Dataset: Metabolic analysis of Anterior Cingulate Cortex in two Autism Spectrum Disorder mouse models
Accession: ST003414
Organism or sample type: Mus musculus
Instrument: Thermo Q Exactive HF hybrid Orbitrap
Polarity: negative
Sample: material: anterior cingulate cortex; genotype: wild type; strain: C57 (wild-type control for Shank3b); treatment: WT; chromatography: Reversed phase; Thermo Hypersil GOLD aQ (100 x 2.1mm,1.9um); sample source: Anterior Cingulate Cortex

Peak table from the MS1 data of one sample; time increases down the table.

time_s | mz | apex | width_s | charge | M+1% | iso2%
680 | 115.8980 | 3.0e5 | 2 | - | - | -
681 | 209.1189 | 1.7e5 | 5 | - | - | -
681 | 215.1659 | 3.6e5 | 4 | 1 | 12 | -
681 | 252.0740 | 1.0e5 | 3 | - | - | -
682 | 207.1395 | 1.8e5 | 5 | - | - | -
682 | 329.2343 | 3.6e5 | 6 | 1 | 20 | -
684 | 160.9392 | 2.4e5 | 4 | - | - | -
684 | 236.0416 | 1.1e5 | 8 | - | - | -
684 | 115.9163 | 1.7e5 | 5 | - | - | -
685 | 116.9068 | 1.7e5 | 9 | - | - | -
686 | 115.8992 | 3.0e5 | 5 | - | - | -
686 | 256.1926 | 1.4e5 | 4 | - | - | -
687 | 258.0361 | 2.7e5 | 4 | 2 | 38 | -
687 | 705.3000 | 1.1e5 | 4 | - | - | -
687 | 315.1974 | 9.0e5 | 3 | 1 | 24 | -
687 | 333.2081 | 7.8e5 | 4 | 1 | 23 | -
687 | 271.2074 | 1.6e5 | 4 | 1 | 25 | -
688 | 189.1290 | 2.3e5 | 4 | - | - | -
688 | 251.1296 | 9.4e4 | 3 | - | - | -
688 | 233.1189 | 4.2e5 | 3 | - | - | -
688 | 116.9309 | 2.0e5 | 2 | - | - | -
688 | 269.1765 | 1.4e5 | 6 | - | - | -
689 | 115.9440 | 3.1e5 | 9 | - | - | -
689 | 116.9521 | 1.8e5 | 9 | - | - | -
689 | 160.9737 | 1.0e5 | 14 | - | - | -
689 | 236.0389 | 1.0e5 | 25 | - | - | -
689 | 227.1660 | 2.1e5 | 5 | - | - | -
690 | 383.2448 | 1.5e5 | 4 | - | - | -
690 | 160.9392 | 2.6e5 | 3 | - | - | -
690 | 269.0860 | 2.6e5 | 3 | - | - | -
690 | 386.2558 | 1.5e5 | 11 | - | - | -
691 | 115.9243 | 3.1e5 | 2 | - | - | -
691 | 388.2716 | 2.3e5 | 13 | 1 | 28 | -
692 | 115.9164 | 1.7e5 | 11 | - | - | -
693 | 258.8653 | 1.4e5 | 77 | - | - | -
694 | 240.1612 | 6.8e5 | 15 | - | - | -
694 | 187.1345 | 4.0e5 | 4 | 1 | 11 | -
695 | 115.8981 | 3.2e5 | 4 | 1 | 13 | -
695 | 116.9056 | 1.8e5 | 4 | - | - | -
695 | 160.9003 | 1.1e5 | 11 | - | - | -
696 | 116.9309 | 2.3e5 | 2 | - | - | -
696 | 214.8751 | 9.5e4 | 156 | - | - | -
697 | 251.1659 | 3.1e5 | 4 | - | - | -
697 | 160.9392 | 2.5e5 | 8 | - | - | -
698 | 287.2235 | 1.4e5 | 7 | - | - | -
698 | 224.1663 | 1.2e5 | 5 | - | - | -
698 | 115.9163 | 1.6e5 | 7 | - | - | -
698 | 241.1644 | 1.1e5 | 13 | - | - | -
698 | 323.1544 | 1.0e5 | 4 | - | - | -
699 | 370.0704 | 2.8e5 | 4 | 2 | 43 | -
699 | 155.1083 | 1.3e5 | 5 | - | - | -
699 | 115.9435 | 3.2e5 | 3 | - | - | -
699 | 199.1345 | 1.9e5 | 4 | - | - | -
699 | 116.9514 | 1.9e5 | 15 | - | - | -
699 | 299.0272 | 1.6e5 | 4 | - | - | -
700 | 241.1452 | 3.2e5 | 16 | 1 | 17 | -
700 | 115.9231 | 3.0e5 | 1 | - | - | -
701 | 593.1319 | 2.7e5 | 4 | 1 | 34 | -
703 | 355.1595 | 9.6e4 | 5 | - | - | -
704 | 405.2295 | 1.0e5 | 5 | - | - | -
705 | 339.2298 | 2.3e5 | 4 | 1 | 24 | -
705 | 116.9317 | 1.7e5 | 1 | - | - | -
706 | 115.8991 | 3.2e5 | 6 | - | - | -
706 | 305.0829 | 1.1e5 | 5 | - | - | -
706 | 318.7784 | 1.0e5 | 47 | - | - | -
707 | 116.9070 | 1.6e5 | 6 | - | - | -
707 | 214.8600 | 5.6e5 | 90 | - | - | -
707 | 314.7856 | 1.5e5 | 52 | - | - | -
708 | 234.8206 | 1.4e5 | 69 | - | - | -
708 | 317.7801 | 3.0e5 | 55 | - | - | -
708 | 115.9164 | 1.7e5 | 16 | - | - | -
709 | 445.1882 | 3.0e5 | 5 | 1 | 30 | -
709 | 201.1502 | 2.4e5 | 3 | - | - | -
711 | 227.1660 | 1.2e5 | 10 | - | - | -
711 | 351.2187 | 6.8e5 | 6 | 1 | 26 | -
711 | 220.1475 | 6.2e5 | 4 | - | - | -
711 | 344.8806 | 1.6e5 | 52 | - | - | -
712 | 375.1799 | 9.8e4 | 4 | - | - | -
712 | 393.1022 | 3.0e5 | 4 | 1 | 27 | -
713 | 316.7799 | 8.4e5 | 60 | - | - | -
713 | 213.1503 | 1.6e5 | 4 | - | - | -
713 | 350.0529 | 1.2e5 | 47 | - | - | -
713 | 239.1295 | 6.0e5 | 4 | 1 | 16 | -
713 | 195.1395 | 6.0e5 | 4 | 1 | 16 | -
713 | 271.1922 | 2.1e5 | 5 | - | - | -
713 | 249.1502 | 1.3e5 | 4 | - | - | -
714 | 233.1190 | 1.1e5 | 3 | - | - | -
715 | 309.1717 | 2.4e5 | 4 | - | - | -
715 | 333.2082 | 2.4e5 | 3 | 1 | 20 | -
715 | 315.1976 | 1.9e5 | 4 | 1 | 28 | -
716 | 187.1344 | 1.7e5 | 10 | - | - | -
716 | 229.1815 | 2.1e5 | 4 | - | - | -
717 | 279.0464 | 1.1e5 | 56 | - | - | -
717 | 236.0384 | 1.0e5 | 4 | - | - | -
717 | 203.9465 | 9.9e5 | 227 | - | - | -
717 | 309.0379 | 1.1e5 | 68 | - | - | -
718 | 377.2012 | 6.2e5 | 5 | 1 | 20 | -
718 | 349.2029 | 4.3e5 | 6 | 1 | 24 | -
718 | 115.9430 | 4.0e5 | 6 | 1 | 13 | -
718 | 115.9231 | 3.9e5 | 2 | - | - | -
718 | 116.9310 | 2.1e5 | 2 | - | - | -
718 | 279.1278 | 1.3e5 | 8 | - | - | -
718 | 261.8615 | 1.2e5 | 74 | - | - | -
718 | 377.2339 | 1.1e5 | 6 | - | - | -
718 | 260.8612 | 4.7e5 | 72 | - | - | -
718 | 331.1926 | 9.7e4 | 3 | - | - | -
718 | 115.8995 | 3.7e5 | 5 | - | - | -
718 | 270.2082 | 3.2e5 | 3 | 1 | 15 | -
718 | 115.9166 | 2.0e5 | 19 | - | - | -
718 | 116.9071 | 1.7e5 | 5 | - | - | -
718 | 327.2186 | 1.3e5 | 11 | - | - | -
718 | 160.9009 | 1.0e5 | 5 | - | - | -
719 | 116.9059 | 2.1e5 | 8 | - | - | -
719 | 128.9502 | 1.9e5 | 16 | - | - | -
719 | 228.8756 | 1.1e5 | 35 | - | - | -
719 | 506.1976 | 9.4e5 | 4 | 1 | 35 | 8
719 | 420.2518 | 4.3e5 | 4 | 1 | 28 | -
719 | 410.2229 | 1.7e5 | 3 | - | - | -
719 | 749.4988 | 1.3e5 | 3 | 1 | 51 | -
719 | 102.9324 | 1.0e5 | 14 | - | - | -
719 | 211.1346 | 9.8e4 | 5 | - | - | -
719 | 205.9429 | 2.7e5 | 219 | - | - | -
719 | 115.9164 | 2.3e5 | 11 | - | - | -
719 | 231.8701 | 1.8e5 | 279 | - | - | -
719 | 299.7771 | 1.5e5 | 58 | - | - | -
719 | 241.8545 | 1.0e5 | 25 | - | - | -
720 | 259.8650 | 1.5e5 | 69 | - | - | -
720 | 115.8983 | 4.4e5 | 6 | - | - | -
720 | 283.1922 | 3.0e5 | 6 | 1 | 20 | -
720 | 245.1764 | 2.4e5 | 5 | - | - | -
720 | 160.8988 | 1.3e5 | 47 | - | - | -
721 | 115.9230 | 4.3e5 | 7 | - | - | -
721 | 375.2201 | 1.5e5 | 14 | - | - | -
721 | 223.0195 | 1.7e5 | 98 | - | - | -
721 | 325.1489 | 4.5e5 | 9 | 1 | 17 | -
721 | 242.8507 | 3.1e5 | 65 | - | - | -
722 | 199.8516 | 3.9e5 | 105 | - | - | -
722 | 116.9308 | 2.5e5 | 7 | - | - | -
723 | 231.9393 | 2.7e5 | 204 | - | - | -
723 | 119.9248 | 2.0e5 | 229 | - | - | -
723 | 249.1171 | 3.0e5 | 4 | - | - | -
723 | 144.9239 | 1.2e5 | 189 | - | - | -
723 | 349.0426 | 1.0e5 | 2 | - | - | -
724 | 201.8595 | 8.4e5 | 397 | - | - | -
724 | 562.1266 | 2.7e5 | 5 | 1 | 35 | -
724 | 140.9310 | 2.0e5 | 251 | - | - | -
724 | 485.0922 | 1.0e6 | 4 | 1 | 35 | -
724 | 111.2974 | 1.0e6 | 5 | - | - | -
724 | 511.0886 | 9.7e5 | 4 | 1 | 33 | 9
724 | 585.0178 | 5.2e5 | 4 | 1 | 41 | 18
724 | 555.0956 | 5.1e5 | 4 | 1 | 45 | -
724 | 499.1775 | 4.8e5 | 4 | 1 | 32 | -
724 | 498.1806 | 4.3e5 | 4 | - | - | -
724 | 111.2999 | 4.3e5 | 5 | - | - | -
724 | 611.0145 | 4.2e5 | 4 | 1 | 38 | 16
724 | 111.5484 | 2.8e5 | 5 | - | - | -
724 | 599.1035 | 2.5e5 | 5 | 1 | 40 | -
724 | 421.1438 | 2.5e5 | 5 | - | - | -
724 | 510.0921 | 2.4e5 | 4 | - | - | -
724 | 554.0989 | 2.3e5 | 5 | - | - | -
724 | 598.1067 | 2.1e5 | 4 | - | - | -
724 | 457.2052 | 2.0e5 | 5 | - | - | -
724 | 586.1950 | 1.8e5 | 4 | - | - | -
724 | 779.3270 | 1.7e5 | 4 | 1 | 58 | -
724 | 612.1915 | 1.1e5 | 3 | - | - | -
724 | 111.5508 | 1.1e5 | 4 | - | - | -
724 | 771.3399 | 1.1e5 | 3 | - | - | -
724 | 163.8409 | 1.1e5 | 14 | - | - | -
724 | 610.0174 | 1.1e5 | 5 | - | - | -
724 | 613.1187 | 1.0e5 | 3 | - | - | -
724 | 502.1058 | 9.8e4 | 4 | - | - | -
724 | 423.1398 | 9.7e4 | 3 | - | - | -
724 | 443.1891 | 9.7e4 | 4 | - | - | -
724 | 588.1924 | 9.4e4 | 4 | - | - | -
725 | 136.8922 | 9.8e5 | 225 | - | - | -
725 | 141.9291 | 8.7e5 | 306 | - | - | -
725 | 241.1815 | 5.6e5 | 5 | 1 | 18 | -
725 | 143.9255 | 4.2e5 | 255 | - | - | -
725 | 265.1087 | 2.9e5 | 5 | - | - | -
725 | 217.9623 | 2.6e5 | 206 | - | - | -
725 | 542.1884 | 1.6e5 | 3 | - | - | -
725 | 587.1925 | 1.5e5 | 4 | - | - | -
725 | 157.9451 | 1.4e5 | 98 | - | - | -
725 | 569.1120 | 1.3e5 | 4 | - | - | -
725 | 245.1552 | 1.2e5 | 5 | - | - | -
725 | 385.1665 | 1.1e5 | 5 | - | - | -
725 | 244.0281 | 1.1e5 | 36 | - | - | -
725 | 137.8924 | 1.1e5 | 71 | - | - | -
725 | 273.1504 | 9.6e4 | 3 | - | - | -
725 | 497.1846 | 9.4e4 | 3 | - | - | -
726 | 161.9361 | 1.1e6 | 560 | - | - | -
726 | 244.9549 | 1.0e6 | 193 | - | - | -
726 | 230.8701 | 8.0e5 | 390 | - | - | -
726 | 174.0247 | 4.3e5 | 248 | - | - | -
726 | 334.0839 | 4.3e5 | 4 | - | - | -
726 | 309.1715 | 4.2e5 | 4 | - | - | -
726 | 198.8649 | 4.0e5 | 404 | - | - | -
726 | 175.0209 | 3.8e5 | 275 | - | - | -
726 | 118.9273 | 3.8e5 | 291 | - | - | -
726 | 333.0864 | 3.7e5 | 4 | - | - | -
726 | 115.9446 | 3.3e5 | 3 | - | - | -
726 | 297.0480 | 3.3e5 | 5 | - | - | -
726 | 218.8528 | 3.3e5 | 68 | - | - | -
726 | 239.1271 | 2.7e5 | 4 | - | - | -
726 | 202.8579 | 2.2e5 | 319 | - | - | -
726 | 173.0284 | 1.4e5 | 244 | - | - | -
726 | 115.9287 | 1.1e5 | 3 | - | - | -
726 | 1165.7943 | 9.9e4 | 3 | - | - | -
726 | 172.9574 | 9.4e4 | 15 | - | - | -
726 | 115.8992 | 3.4e5 | 6 | - | - | -
726 | 331.2498 | 2.3e5 | 4 | - | - | -
726 | 215.1658 | 2.0e5 | 4 | - | - | -
726 | 1165.0441 | 1.4e5 | 6 | 2 | 92 | -
726 | 331.0461 | 1.1e5 | 56 | - | - | -
727 | 1165.2949 | 1.7e5 | 4 | - | - | -
727 | 283.1016 | 3.1e5 | 4 | - | - | -
727 | 332.0426 | 1.3e5 | 50 | - | - | -
728 | 287.2236 | 8.9e5 | 4 | 1 | 16 | -
728 | 353.2342 | 6.0e5 | 4 | 1 | 20 | -
728 | 162.9346 | 2.3e5 | 213 | - | - | -
728 | 343.8842 | 1.2e5 | 59 | - | - | -
728 | 274.8770 | 2.2e5 | 56 | - | - | -
728 | 349.0567 | 9.8e4 | 41 | - | - | -
729 | 223.1347 | 1.2e5 | 5 | - | - | -
729 | 116.9337 | 1.0e5 | 8 | - | - | -
729 | 236.0388 | 1.0e5 | 4 | - | - | -
730 | 351.2184 | 3.6e5 | 10 | - | - | -
730 | 239.0342 | 1.1e5 | 56 | - | - | -
730 | 303.0570 | 9.7e4 | 42 | - | - | -
731 | 377.2014 | 1.5e5 | 6 | - | - | -
732 | 225.0632 | 9.4e4 | 2 | - | - | -
732 | 240.0590 | 3.4e5 | 5 | - | - | -
732 | 323.1542 | 9.4e4 | 3 | - | - | -
732 | 224.0279 | 6.9e5 | 4 | - | - | -
732 | 225.0259 | 5.4e5 | 4 | - | - | -
732 | 115.9448 | 3.4e5 | 8 | - | - | -
732 | 241.0572 | 3.0e5 | 4 | - | - | -
732 | 115.9161 | 1.9e5 | 11 | - | - | -
732 | 126.9305 | 1.4e5 | 92 | - | - | -
732 | 227.1660 | 1.1e5 | 3 | - | - | -
732 | 160.9743 | 1.0e5 | 3 | - | - | -
732 | 246.9509 | 1.0e5 | 14 | - | - | -
733 | 933.8127 | 1.6e5 | 4 | - | - | -
733 | 209.1189 | 1.3e5 | 10 | - | - | -
733 | 885.7193 | 3.5e5 | 2 | - | - | -
733 | 1055.2257 | 1.8e5 | 2 | - | - | -
733 | 257.9742 | 1.6e5 | 99 | - | - | -
733 | 990.8640 | 1.1e5 | 3 | - | - | -
733 | 259.1920 | 1.0e5 | 3 | - | - | -
734 | 211.1346 | 2.2e5 | 4 | - | - | -
734 | 1122.2482 | 2.2e5 | 5 | - | - | -
734 | 307.1594 | 2.0e5 | 5 | - | - | -
734 | 937.9217 | 1.7e5 | 4 | - | - | -
734 | 990.2766 | 1.7e5 | 4 | - | - | -
734 | 993.0351 | 1.7e5 | 4 | - | - | -
734 | 988.9809 | 1.6e5 | 4 | - | - | -
734 | 993.5650 | 1.4e5 | 7 | - | - | -
734 | 993.0946 | 1.2e5 | 3 | - | - | -
734 | 891.6058 | 9.4e4 | 4 | - | - | -
734 | 931.8750 | 2.2e5 | 8 | - | - | -
734 | 931.9877 | 2.1e5 | 5 | - | - | -
734 | 1052.1719 | 2.0e5 | 3 | - | - | -
734 | 841.4336 | 1.9e5 | 3 | - | - | -
734 | 247.0593 | 1.9e5 | 9 | - | - | -
734 | 931.7639 | 1.6e5 | 8 | - | - | -
734 | 201.1501 | 1.5e5 | 4 | - | - | -
734 | 888.8210 | 1.3e5 | 6 | - | - | -
734 | 277.0508 | 5.5e5 | 138 | - | - | -
734 | 115.8982 | 4.2e5 | 6 | - | - | -
734 | 1051.9174 | 3.6e5 | 4 | - | - | -
734 | 986.5744 | 2.9e5 | 6 | - | - | -
734 | 996.6179 | 2.2e5 | 3 | - | - | -
734 | 882.5654 | 2.2e5 | 4 | - | - | -
734 | 931.5951 | 2.2e5 | 6 | 3 | 88 | -
734 | 1125.7757 | 2.1e5 | 3 | 3 | 106 | -
734 | 379.2167 | 2.1e5 | 5 | - | - | -
734 | 266.0177 | 1.8e5 | 7 | - | - | -
734 | 1125.5741 | 1.8e5 | 4 | - | - | -
734 | 931.8196 | 1.7e5 | 5 | - | - | -
734 | 989.7440 | 1.7e5 | 7 | - | - | -
734 | 1052.2336 | 1.5e5 | 4 | - | - | -
734 | 988.9222 | 1.4e5 | 4 | - | - | -
734 | 1058.9073 | 1.4e5 | 2 | - | - | -
734 | 311.0216 | 1.3e5 | 8 | - | - | -
734 | 245.0667 | 1.2e5 | 8 | - | - | -
734 | 203.0352 | 1.2e5 | 36 | - | - | -
734 | 278.9254 | 1.2e5 | 11 | - | - | -
734 | 1124.5736 | 1.1e5 | 4 | - | - | -
734 | 1122.4470 | 1.1e5 | 5 | - | - | -
734 | 215.0428 | 1.0e5 | 11 | - | - | -
734 | 255.1606 | 9.7e4 | 5 | - | - | -
735 | 989.9824 | 5.7e5 | 3 | - | - | -
735 | 173.9553 | 4.0e5 | 25 | - | - | -
735 | 1051.8552 | 3.9e5 | 3 | - | - | -
735 | 989.9214 | 3.5e5 | 5 | - | - | -
735 | 841.3828 | 3.2e5 | 3 | - | - | -
735 | 990.1583 | 3.1e5 | 3 | - | - | -
735 | 990.0397 | 3.0e5 | 5 | - | - | -
735 | 841.2840 | 2.8e5 | 5 | - | - | -
735 | 1051.7935 | 2.5e5 | 4 | - | - | -
735 | 888.6103 | 2.5e5 | 5 | - | - | -
735 | 882.7232 | 2.5e5 | 5 | - | - | -
735 | 841.1319 | 2.5e5 | 4 | - | - | -
735 | 1051.7294 | 2.5e5 | 3 | - | - | -
735 | 841.5338 | 2.5e5 | 3 | - | - | -
735 | 931.7074 | 2.4e5 | 5 | - | - | -
735 | 1055.4130 | 2.4e5 | 4 | - | - | -
735 | 115.9259 | 2.3e5 | 20 | - | - | -
735 | 1055.5374 | 2.3e5 | 2 | - | - | -
735 | 116.9310 | 2.3e5 | 2 | - | - | -
735 | 1055.3511 | 2.2e5 | 3 | - | - | -
735 | 841.3332 | 2.2e5 | 4 | - | - | -
735 | 844.0785 | 2.2e5 | 2 | - | - | -
735 | 882.5129 | 2.1e5 | 4 | - | - | -
735 | 986.6334 | 2.1e5 | 4 | - | - | -
735 | 844.1304 | 2.1e5 | 6 | - | - | -
735 | 990.2163 | 2.1e5 | 5 | - | - | -
735 | 1122.1137 | 2.1e5 | 7 | - | - | -
735 | 1299.2823 | 1.9e5 | 3 | - | - | -
735 | 1048.5457 | 1.8e5 | 5 | - | - | -
735 | 1122.1801 | 1.8e5 | 5 | - | - | -
735 | 990.3899 | 1.7e5 | 3 | - | - | -
735 | 838.3861 | 1.7e5 | 3 | - | - | -
735 | 1202.1188 | 1.7e5 | 4 | - | - | -
735 | 1055.1624 | 1.5e5 | 5 | - | - | -
735 | 938.3094 | 1.5e5 | 4 | - | - | -
735 | 888.7679 | 1.4e5 | 3 | - | - | -
735 | 1125.7076 | 1.4e5 | 5 | - | - | -
735 | 1048.3599 | 1.4e5 | 4 | - | - | -
735 | 1118.3820 | 1.4e5 | 4 | - | - | -
735 | 934.5931 | 1.3e5 | 5 | 3 | 222 | -
735 | 888.5050 | 1.3e5 | 7 | - | - | -
735 | 1303.6565 | 1.2e5 | 2 | - | - | -
735 | 885.6669 | 4.3e5 | 3 | - | - | -
735 | 885.6133 | 3.9e5 | 6 | - | - | -
735 | 938.0329 | 3.7e5 | 3 | - | - | -
735 | 937.9774 | 3.6e5 | 3 | - | - | -
735 | 934.7593 | 3.5e5 | 2 | - | - | -
735 | 938.0893 | 3.0e5 | 5 | - | - | -
735 | 803.8850 | 2.7e5 | 3 | - | - | -
735 | 885.5089 | 2.6e5 | 4 | - | - | -
735 | 935.0375 | 2.6e5 | 5 | - | - | -
735 | 1121.9792 | 2.6e5 | 5 | - | - | -
735 | 989.8057 | 2.5e5 | 3 | - | - | -
735 | 937.8102 | 2.5e5 | 4 | 3 | 127 | -
735 | 838.4367 | 2.4e5 | 4 | - | - | -
735 | 993.3894 | 2.4e5 | 4 | - | - | -
735 | 421.1187 | 2.4e5 | 5 | - | - | -
735 | 935.2060 | 2.4e5 | 3 | - | - | -
735 | 1048.1738 | 2.3e5 | 4 | - | - | -
735 | 934.8154 | 2.3e5 | 6 | 3 | 129 | -
735 | 1125.8397 | 2.2e5 | 3 | - | - | -
735 | 993.3295 | 2.2e5 | 7 | - | - | -
735 | 882.6184 | 2.1e5 | 5 | - | - | -
735 | 1202.1887 | 2.1e5 | 3 | - | - | -
735 | 353.2342 | 2.1e5 | 4 | - | - | -
735 | 882.7758 | 2.0e5 | 6 | - | - | -
735 | 1125.6407 | 2.0e5 | 6 | - | - | -
735 | 116.9525 | 1.9e5 | 7 | - | - | -
735 | 986.4527 | 1.8e5 | 5 | - | - | -
735 | 1206.1872 | 1.7e5 | 4 | - | - | -
735 | 885.8787 | 1.7e5 | 3 | - | - | -
735 | 267.0141 | 1.7e5 | 7 | - | - | -
735 | 934.6480 | 1.6e5 | 4 | 3 | 194 | -
735 | 838.6361 | 1.5e5 | 3 | - | - | -
735 | 220.0359 | 1.5e5 | 9 | - | - | -
735 | 252.9290 | 1.5e5 | 27 | - | - | -
735 | 152.0196 | 1.5e5 | 70 | - | - | -
735 | 941.1943 | 1.5e5 | 4 | - | - | -
735 | 838.4861 | 1.5e5 | 6 | - | - | -
735 | 798.6058 | 1.4e5 | 2 | - | - | -
735 | 1118.3163 | 1.4e5 | 3 | - | - | -
735 | 1118.1846 | 1.3e5 | 2 | - | - | -
735 | 838.5349 | 1.2e5 | 3 | - | - | -
735 | 798.4630 | 1.2e5 | 6 | - | - | -
735 | 221.0325 | 1.0e5 | 9 | - | - | -
735 | 202.0389 | 1.0e5 | 32 | - | - | -
736 | 115.9232 | 4.6e5 | 3 | - | - | -
736 | 1052.0425 | 4.1e5 | 3 | - | - | -
736 | 115.9430 | 4.1e5 | 4 | - | - | -
736 | 990.0985 | 4.0e5 | 3 | 1 | 32 | -
736 | 1051.9809 | 3.3e5 | 5 | - | - | -
736 | 935.0937 | 2.9e5 | 3 | - | - | -
736 | 1052.1062 | 2.5e5 | 3 | - | - | -
736 | 1055.2860 | 2.4e5 | 4 | - | - | -
736 | 888.5583 | 2.4e5 | 6 | - | - | -
736 | 133.9241 | 2.3e5 | 10 | - | - | -
736 | 937.8677 | 2.2e5 | 5 | 3 | 105 | -
736 | 115.9255 | 2.2e5 | 14 | - | - | -
736 | 885.4043 | 2.2e5 | 3 | - | - | -
736 | 230.0547 | 2.0e5 | 13 | - | - | -
736 | 175.9517 | 2.0e5 | 15 | - | - | -
736 | 888.8743 | 2.0e5 | 2 | - | - | -
736 | 888.7164 | 1.9e5 | 3 | - | - | -
736 | 986.7507 | 1.8e5 | 5 | - | - | -
736 | 132.0133 | 1.7e5 | 40 | - | - | -
736 | 986.5158 | 1.7e5 | 5 | - | - | -
736 | 882.9337 | 1.7e5 | 1 | - | - | -
736 | 935.8163 | 1.6e5 | 5 | - | - | -
736 | 310.0250 | 1.4e5 | 8 | - | - | -
